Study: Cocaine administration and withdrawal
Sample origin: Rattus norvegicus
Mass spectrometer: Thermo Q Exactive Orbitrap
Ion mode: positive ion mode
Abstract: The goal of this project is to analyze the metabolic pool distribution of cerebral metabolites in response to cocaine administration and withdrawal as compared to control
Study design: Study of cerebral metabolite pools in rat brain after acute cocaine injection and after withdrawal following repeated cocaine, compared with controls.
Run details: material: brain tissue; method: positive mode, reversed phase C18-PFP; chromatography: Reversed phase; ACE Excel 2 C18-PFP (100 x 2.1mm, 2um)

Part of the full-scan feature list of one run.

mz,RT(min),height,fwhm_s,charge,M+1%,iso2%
468.1,4.98,5.3e5,2,1,24,7
300.2,5.03,1.7e5,3,-,-,-
330.1,5.05,5.4e5,2,1,25,-
234.0,5.05,2.4e5,2,-,-,-
335.2,5.05,1.9e5,2,1,24,-
311.3,5.06,3.7e5,3,1,22,-
217.1,5.06,2.6e5,2,1,21,-
306.2,5.07,7.1e6,2,1,17,3
289.1,5.07,1.1e6,2,1,20,-
334.1,5.07,1.9e5,2,-,-,-
288.4,5.07,2.2e5,2,-,-,-
284.1,5.07,1.7e5,2,-,-,-
262.0,5.09,6.4e5,2,1,20,-
540.2,5.09,4.6e5,2,1,32,13
245.1,5.09,2.6e5,1,-,-,-
246.1,5.12,5.8e5,2,1,19,-
277.9,5.12,4.6e5,2,1,20,-
229.2,5.12,2.8e5,2,1,27,-
283.2,5.12,2.1e5,3,-,-,-
228.4,5.12,1.7e5,2,-,-,-
260.0,5.13,3.6e5,2,1,19,-
354.2,5.14,5.1e5,2,1,25,7
359.4,5.14,2.0e5,2,-,-,-
324.4,5.14,2.5e6,2,1,22,3
323.5,5.14,4.5e5,1,-,-,-
346.3,5.14,1.9e5,2,1,26,-
332.0,5.16,9.8e5,2,1,18,-
337.3,5.16,3.6e5,2,1,20,-
235.2,5.17,2.2e5,2,-,-,-
426.2,5.19,3.5e5,2,1,33,-
341.9,5.19,2.1e5,1,-,-,-
87.1,5.21,4.5e5,18,1,8,5
284.1,5.22,1.7e5,2,-,-,-
378.2,5.24,1.7e7,2,1,20,3
383.4,5.24,1.0e6,2,1,20,4
329.9,5.24,5.5e5,2,1,23,-
289.1,5.24,1.6e5,2,-,-,-
361.0,5.24,3.1e6,2,1,21,3
313.1,5.24,2.6e5,2,-,-,-
334.1,5.26,5.2e5,2,1,27,-
279.1,5.26,4.7e5,3,1,18,9
272.0,5.26,1.9e5,2,-,-,-
339.3,5.26,1.8e5,2,-,-,-
290.1,5.31,1.9e5,3,1,28,15
252.2,5.33,1.6e5,2,1,29,-
304.0,5.34,2.5e5,2,1,23,-
542.4,5.36,2.3e5,2,1,33,-
450.3,5.37,2.2e7,2,1,21,4
433.1,5.37,5.1e6,2,1,21,4
455.4,5.37,2.5e6,2,1,26,5
492.1,5.37,1.9e5,2,1,39,-
494.4,5.41,1.7e5,2,1,37,14
544.4,5.44,1.7e5,2,1,36,-
520.4,5.45,2.0e5,2,-,-,-
394.2,5.46,3.2e5,2,1,31,-
478.3,5.46,1.9e5,2,1,38,-
522.3,5.47,1.7e7,2,1,27,5
505.2,5.47,2.8e6,2,1,31,6
527.5,5.47,2.1e6,2,1,33,7
504.6,5.47,3.5e5,2,-,-,-
564.1,5.47,1.7e5,2,1,35,-
370.2,5.48,6.0e5,2,1,23,-
375.4,5.48,1.6e5,2,-,-,-
346.1,5.51,3.5e5,2,1,26,-
480.2,5.51,2.1e5,2,-,-,-
496.4,5.52,2.2e5,2,1,34,14
96.9,5.52,1.9e5,2,-,-,-
396.1,5.54,9.2e5,2,1,24,4
401.3,5.54,2.9e5,2,1,32,-
594.3,5.55,1.3e7,2,1,29,7
599.6,5.55,1.8e6,2,1,36,8
577.2,5.55,1.2e6,2,1,32,7
480.3,5.55,6.7e5,2,1,20,5
320.2,5.55,2.5e5,2,1,26,-
502.4,5.55,2.1e5,2,1,34,-
544.4,5.55,2.1e5,2,1,37,-
372.2,5.57,6.0e5,2,1,20,-
377.4,5.57,1.7e5,2,-,-,-
160.9,5.62,1.7e5,23,-,-,-
799.5,5.63,3.0e5,3,1,63,18
821.6,5.63,2.3e5,2,1,45,-
671.6,5.64,1.2e6,2,1,38,11
666.4,5.65,5.4e6,2,1,36,9
649.3,5.65,5.0e5,2,1,41,9
348.1,5.66,4.2e5,2,1,30,5
322.2,5.66,1.9e5,2,1,25,-
353.4,5.66,1.6e5,2,1,29,-
374.1,5.69,1.6e6,2,1,20,5
734.7,5.69,4.3e5,3,1,42,16
379.4,5.69,4.0e5,2,1,29,-
734.3,5.70,2.8e5,3,-,-,-
348.2,5.70,2.4e5,2,-,-,-
738.4,5.74,2.4e6,2,1,40,11
378.4,5.74,6.3e5,2,-,-,-
380.8,5.74,1.9e5,2,-,-,-
743.7,5.74,1.9e5,2,1,49,10
96.8,5.75,1.6e5,7,-,-,-
300.2,5.77,1.6e5,2,-,-,-
821.6,5.82,1.7e5,4,1,60,27
810.4,5.83,4.6e5,2,1,53,16
414.3,5.83,3.6e5,2,-,-,-
608.3,5.85,1.6e5,23,-,-,-
391.1,5.86,4.7e5,2,1,27,17
413.4,5.86,1.7e5,2,-,-,-
813.5,5.86,1.6e5,3,1,45,-
381.4,5.87,3.1e5,3,1,28,11
376.1,5.88,1.3e6,2,1,22,-
738.7,5.88,5.4e5,2,-,-,-
388.0,5.88,3.8e5,2,1,20,-
359.2,5.88,1.7e5,2,1,20,-
450.4,5.94,1.6e5,2,-,-,-
417.4,5.95,4.5e5,3,1,28,6
811.0,5.95,9.4e6,2,1,43,12
808.2,5.95,1.6e6,2,-,-,-
411.6,5.95,9.0e5,3,-,-,-
454.0,5.95,3.0e5,4,1,35,17
805.4,5.96,2.4e7,3,-,-,-
395.1,5.96,1.0e7,3,1,23,4
623.3,5.96,1.4e6,2,-,-,-
802.9,5.96,6.3e5,2,-,-,-
625.9,5.96,5.4e5,3,-,-,-
153.1,5.96,3.6e5,2,-,-,-
619.6,5.96,3.4e5,2,-,-,-
265.0,5.96,2.7e5,3,1,15,-
620.5,5.96,2.3e5,2,-,-,-
185.2,5.96,2.3e5,3,-,-,-
621.4,5.96,2.0e5,2,-,-,-
801.8,5.96,1.6e5,3,-,-,-
410.1,5.96,1.6e5,4,-,-,-
625.5,5.97,1.3e6,3,-,-,-
810.0,5.97,8.3e5,3,-,-,-
410.8,5.97,4.0e5,1,-,-,-
808.8,5.97,3.9e5,4,-,-,-
896.9,5.97,2.1e5,2,-,-,-
503.2,5.97,2.6e5,2,1,35,-
206.7,5.99,4.2e5,3,-,-,-
208.7,5.99,3.3e5,2,-,-,-
87.2,5.99,3.2e5,6,-,-,-
172.9,6.00,8.1e5,3,-,-,-
204.7,6.00,7.6e5,3,1,16,-
174.9,6.00,5.4e5,3,-,-,-
328.7,6.00,4.4e5,2,1,29,-
326.7,6.00,3.6e5,2,-,-,-
330.8,6.00,3.5e5,2,1,20,-
177.0,6.00,2.8e5,3,1,7,6
332.7,6.00,1.6e5,2,1,25,-
207.9,6.00,1.6e5,3,-,-,-
161.0,6.01,1.6e5,2,-,-,-
608.3,6.11,2.2e5,16,1,41,-
282.6,6.20,1.7e5,8,-,-,-
139.1,6.25,2.8e5,6,-,-,-
198.8,6.25,1.8e5,9,-,-,-
181.1,6.27,3.8e5,23,-,-,-
180.3,6.27,2.3e5,16,-,-,-
145.1,6.28,4.3e5,10,-,-,-
182.0,6.28,2.7e5,5,-,-,-
125.1,6.28,2.4e5,11,1,9,-
195.8,6.30,9.5e5,11,1,16,-
195.2,6.30,2.2e5,8,-,-,-
96.8,6.34,5.9e5,8,1,4,-
